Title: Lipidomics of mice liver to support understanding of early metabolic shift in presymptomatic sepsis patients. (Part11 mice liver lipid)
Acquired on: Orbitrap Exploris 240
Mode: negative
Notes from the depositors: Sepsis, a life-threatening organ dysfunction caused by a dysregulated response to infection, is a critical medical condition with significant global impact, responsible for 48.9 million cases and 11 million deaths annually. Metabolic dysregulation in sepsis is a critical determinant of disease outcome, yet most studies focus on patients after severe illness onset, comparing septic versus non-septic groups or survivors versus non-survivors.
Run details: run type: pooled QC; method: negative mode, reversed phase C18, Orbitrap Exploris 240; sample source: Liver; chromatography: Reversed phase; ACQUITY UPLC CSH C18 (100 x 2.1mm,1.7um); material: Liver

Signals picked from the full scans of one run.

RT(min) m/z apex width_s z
13.78 1057.044 2.6e5 9 -
13.78 1254.115 2.6e5 5 1
13.78 787.075 1.6e5 6 1
13.78 1042.122 1.4e5 4 -
13.79 949.163 1.1e6 6 -
13.79 950.164 1.0e6 6 1
13.79 1075.187 3.0e5 5 1
13.79 1252.199 1.9e5 7 -
13.79 1205.278 1.6e5 3 -
13.80 654.560 1.2e6 3 -
13.80 655.563 8.6e5 4 1
13.80 1040.215 8.0e5 6 1
13.80 1039.215 7.6e5 6 -
13.80 772.586 3.5e5 5 1
13.80 677.566 2.8e5 3 1
13.80 1323.108 2.6e5 6 -
13.80 732.575 2.4e5 3 -
13.80 1187.174 1.9e5 3 -
13.80 706.559 1.5e5 4 -
13.80 995.078 1.5e5 7 -
13.81 628.544 6.0e5 5 1
13.81 1324.108 3.8e5 6 1
13.81 682.581 2.5e5 4 -
13.81 232.915 1.6e5 14 -
13.82 567.088 9.4e5 3 -
13.82 569.086 3.2e5 3 -
13.82 1245.146 1.7e5 6 1
13.82 1044.212 1.6e5 4 -
13.82 1386.169 1.6e5 5 -
13.82 790.144 1.5e5 5 -
13.82 1476.121 1.4e5 12 -
13.84 854.672 1.4e6 4 1
13.84 1145.094 1.0e6 5 1
13.84 1102.255 8.0e5 3 1
13.84 1060.243 7.6e5 3 1
13.84 1101.254 6.8e5 3 -
13.84 461.116 6.8e5 3 1
13.84 1114.228 6.5e5 4 -
13.84 1379.108 5.9e5 3 1
13.84 803.105 5.6e5 4 -
13.84 1009.130 4.9e5 4 1
13.84 804.106 4.8e5 4 1
13.84 1173.221 4.8e5 4 -
13.84 859.690 4.8e5 5 1
13.84 844.643 4.3e5 4 1
13.84 893.155 4.0e5 4 1
13.84 1037.234 3.5e5 3 -
13.84 922.659 3.2e5 4 1
13.84 1013.201 3.1e5 3 -
13.84 1122.237 2.9e5 3 1
13.84 1191.099 2.8e5 5 -
13.84 1125.207 2.8e5 4 1
13.84 1058.044 1.7e5 9 -
13.84 1103.187 1.6e5 6 -
13.84 990.647 1.5e5 3 -
13.84 896.155 1.5e5 3 -
13.85 1252.213 4.3e5 6 -
13.85 1163.217 3.8e5 4 1
13.85 1162.228 3.4e5 4 -
13.85 1162.152 2.0e5 9 -
13.85 1319.144 1.5e5 4 1
13.85 1217.224 1.4e5 5 1
13.86 828.656 1.4e6 4 1
13.86 1248.219 7.8e5 5 1
13.86 818.627 4.9e5 4 1
13.86 896.642 2.8e5 3 1
13.86 833.674 1.9e5 4 -
13.86 1279.298 1.8e5 5 -
13.86 1413.159 1.8e5 5 -
13.87 1263.140 7.3e5 12 1
13.87 1473.342 2.1e5 3 1
13.87 1473.125 1.7e5 5 1
13.87 341.049 1.6e5 10 -
13.88 707.594 8.8e5 5 1
13.88 1303.208 2.8e5 15 -
13.88 1381.220 2.8e5 14 1
13.88 1186.179 2.3e5 3 -
13.88 1188.170 1.7e5 7 -
13.88 1271.225 1.5e5 14 -
13.88 1416.157 1.4e5 6 -
13.89 1355.192 1.8e5 4 1
13.89 306.919 1.7e5 14 -
13.89 1206.172 1.7e5 3 -
13.90 654.559 6.2e5 5 -
13.91 1327.191 7.7e5 7 1
13.91 1428.119 7.5e5 14 -
13.91 1431.113 5.2e5 13 -
13.91 311.169 3.4e5 14 -
13.92 1261.285 1.2e6 5 1
13.92 1037.235 1.2e6 4 1
13.92 203.074 1.1e6 3 -
13.92 1013.199 1.1e6 5 1
13.92 1248.119 9.6e5 3 -
13.92 1012.201 7.4e5 7 -
13.92 815.178 6.5e5 3 -
13.92 804.107 6.2e5 3 1
13.92 1281.291 6.0e5 5 1
13.92 1363.287 4.9e5 4 -
13.92 582.880 4.6e5 5 -
13.92 879.211 4.5e5 3 -
